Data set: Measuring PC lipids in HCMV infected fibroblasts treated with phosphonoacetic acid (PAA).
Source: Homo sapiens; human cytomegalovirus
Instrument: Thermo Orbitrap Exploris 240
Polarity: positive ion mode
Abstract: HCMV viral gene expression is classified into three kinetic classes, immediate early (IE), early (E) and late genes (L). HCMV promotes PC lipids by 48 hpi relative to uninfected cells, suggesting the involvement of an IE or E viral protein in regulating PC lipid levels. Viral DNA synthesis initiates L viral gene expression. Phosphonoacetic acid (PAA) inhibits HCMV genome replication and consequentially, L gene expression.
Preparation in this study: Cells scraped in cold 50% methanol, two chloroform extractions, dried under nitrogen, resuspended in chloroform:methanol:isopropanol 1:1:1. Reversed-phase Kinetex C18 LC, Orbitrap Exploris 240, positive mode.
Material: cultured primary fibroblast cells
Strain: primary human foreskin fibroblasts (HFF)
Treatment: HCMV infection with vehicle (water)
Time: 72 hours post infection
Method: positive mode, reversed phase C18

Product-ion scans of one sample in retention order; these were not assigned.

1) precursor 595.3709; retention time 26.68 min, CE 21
strong (>30%): 595.3718
medium (5-30%): 586.8599 353.9871 331.6731

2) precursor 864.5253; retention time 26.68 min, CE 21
strong (>30%): 864.5266
medium (5-30%): 105.0700 814.9258 177.1120 158.9643 370.6816 133.0863 109.9553 326.0344 192.8267 193.9765 99.1054

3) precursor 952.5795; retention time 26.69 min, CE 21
strong (>30%): 952.5781
medium (5-30%): 133.0859 105.0698 257.8184 138.1724 339.2588 204.7742 181.0204 214.2424 583.8012 442.4047 587.6312

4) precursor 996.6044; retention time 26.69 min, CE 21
strong (>30%): 996.6037
medium (5-30%): 105.0699 133.0861 281.9060 624.9891 642.9754 840.1868 261.7709 881.0305 739.8210

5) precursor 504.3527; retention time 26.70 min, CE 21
strong (>30%): 102.1276
medium (5-30%): 504.3475 202.0898 417.0832 462.9231 281.1354 336.6983 295.7749 105.0649

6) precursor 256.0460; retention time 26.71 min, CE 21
strong (>30%): 256.0459 194.0094
medium (5-30%): 88.0758

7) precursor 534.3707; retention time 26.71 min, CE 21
strong (>30%): 534.3692 60.0808
medium (5-30%): 117.9288 357.8145 77.1055 296.0449 221.7720 276.8591 74.9207

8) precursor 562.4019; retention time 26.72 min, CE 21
strong (>30%): 88.1120
medium (5-30%): 89.1154 299.0911 165.0676 514.8931

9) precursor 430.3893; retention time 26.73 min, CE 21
strong (>30%): 430.3887 158.9641 311.2948
medium (5-30%): 98.9842 64.9774 360.0296 208.9533 164.9238 81.9285 101.9028 153.9376 54.0684 145.0340
weak (<5%): 105.9353 72.0104

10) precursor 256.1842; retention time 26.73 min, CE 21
strong (>30%): 256.1843
medium (5-30%): 194.0091
weak (<5%): 88.0757

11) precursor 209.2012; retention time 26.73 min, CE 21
strong (>30%): 209.2011
weak (<5%): 149.0233 203.0859 167.0338 135.0804

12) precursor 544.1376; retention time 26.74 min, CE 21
strong (>30%): 544.1368
medium (5-30%): 227.0832 102.1277 158.9641 491.3438 173.0966 167.9941 526.1279 84.9871 88.1121 201.0680 67.9306

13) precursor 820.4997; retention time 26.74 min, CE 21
strong (>30%): 820.4996
medium (5-30%): 105.0699 89.0598 133.0861 218.7508 239.7817 145.0959 189.9134 385.2195 448.0436 179.9642 152.1695 251.1443

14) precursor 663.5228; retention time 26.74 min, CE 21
strong (>30%): 607.3922 551.3303 495.2669
medium (5-30%): 100.0151 520.3305 564.2946 273.2875 226.7619

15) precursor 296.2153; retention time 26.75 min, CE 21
strong (>30%): 296.2155 207.1856
medium (5-30%): 125.1073 203.0850
weak (<5%): 202.0682

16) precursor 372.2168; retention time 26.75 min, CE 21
strong (>30%): 60.0808 356.0708 286.0117 141.9144

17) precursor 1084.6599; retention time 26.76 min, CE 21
strong (>30%): 1084.6608
medium (5-30%): 340.9220 144.1226 629.4612 296.1913 200.1407 670.4391 432.1398 175.2270 654.3747

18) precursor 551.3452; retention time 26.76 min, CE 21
strong (>30%): 551.3481
medium (5-30%): 132.9275 158.9639 333.0228

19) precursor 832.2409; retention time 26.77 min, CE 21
strong (>30%): 355.0689 356.0711 221.0843 299.0619 158.9641
medium (5-30%): 281.0518 527.2153 118.1073

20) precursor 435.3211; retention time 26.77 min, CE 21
strong (>30%): 268.7607 198.2309 199.3051 222.8806

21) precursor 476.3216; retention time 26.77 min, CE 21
strong (>30%): 74.0964 158.9642 364.1750 363.1718 420.2369
medium (5-30%): 471.1100 240.9175 457.4183 89.0148

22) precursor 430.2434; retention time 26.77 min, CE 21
strong (>30%): 311.2943 158.9640 430.2404

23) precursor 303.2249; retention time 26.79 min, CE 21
strong (>30%): 102.1277 237.1335
medium (5-30%): 250.0344 100.0780

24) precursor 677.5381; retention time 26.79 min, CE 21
strong (>30%): 471.5640 321.2394 216.0453 596.5540 316.8799 408.3892 330.9305 578.5239 114.1115 150.1570

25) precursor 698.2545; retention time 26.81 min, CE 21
strong (>30%): 698.2523 295.1035 239.0951 369.1218
medium (5-30%): 213.9504 225.0431 114.8593 414.2647 271.9271 102.1278 198.1834 127.9131 237.8120 357.6812

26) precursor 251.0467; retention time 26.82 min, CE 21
strong (>30%): 251.0467
weak (<5%): 98.9838 197.9820

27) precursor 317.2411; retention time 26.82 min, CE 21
strong (>30%): 102.1277 203.0850
medium (5-30%): 51.0703 299.1632 260.0224

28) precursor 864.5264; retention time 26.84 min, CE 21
strong (>30%): 864.5314 105.0701
medium (5-30%): 133.0863 304.2503 837.3847 714.9732 284.8565 555.5334 102.1279 225.9139

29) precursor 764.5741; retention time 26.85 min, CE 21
strong (>30%): 102.1277
medium (5-30%): 764.5718 158.9642 204.2488 379.1994 216.9098 378.9358 86.9759 359.3888 234.1219

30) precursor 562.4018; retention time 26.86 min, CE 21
strong (>30%): 88.1121
medium (5-30%): 562.4016 158.9641
weak (<5%): 188.0456 280.1891 357.9745 339.0503 171.1019 156.8564

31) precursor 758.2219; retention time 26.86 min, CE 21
strong (>30%): 758.2211
medium (5-30%): 299.0617 355.0699 359.0285 281.0508 415.0368 429.0895 149.0450 503.1067 221.0845 184.0730 341.0189 239.0950
weak (<5%): 624.9742 109.0487 158.9635 146.9603

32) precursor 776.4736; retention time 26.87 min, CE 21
strong (>30%): 776.4738
medium (5-30%): 89.0597 105.0699 87.0680 248.0812 349.8134

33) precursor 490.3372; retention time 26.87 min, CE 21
strong (>30%): 100.1122 88.1120 151.1850
medium (5-30%): 173.8633 478.4186 439.1656 375.7662

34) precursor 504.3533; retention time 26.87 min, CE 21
strong (>30%): 102.1279
medium (5-30%): 176.8998 443.2550 128.9756 111.0610 60.9549 115.0266 159.0938 217.7798

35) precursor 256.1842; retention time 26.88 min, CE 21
strong (>30%): 256.1845
medium (5-30%): 194.0092 88.0757

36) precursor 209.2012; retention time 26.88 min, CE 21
strong (>30%): 209.2012
weak (<5%): 149.0232 167.0339 127.1229

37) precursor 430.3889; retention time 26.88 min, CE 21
strong (>30%): 430.3887 311.2945 158.9640
medium (5-30%): 98.9840 60.0808 64.9774
weak (<5%): 360.0292 99.1091 310.8343

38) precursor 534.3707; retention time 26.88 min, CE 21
strong (>30%): 534.3676 60.0809 205.8382 200.9027 351.1474 192.8624 57.8969 167.0861
medium (5-30%): 115.8612 295.3144

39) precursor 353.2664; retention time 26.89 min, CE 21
strong (>30%): 353.2665
medium (5-30%): 80.9479
weak (<5%): 242.6237 91.4016 93.3255 95.7438 59.1876 232.3025

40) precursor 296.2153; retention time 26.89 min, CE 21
strong (>30%): 296.2156 207.1855
medium (5-30%): 125.1072
weak (<5%): 90.9766 145.9091
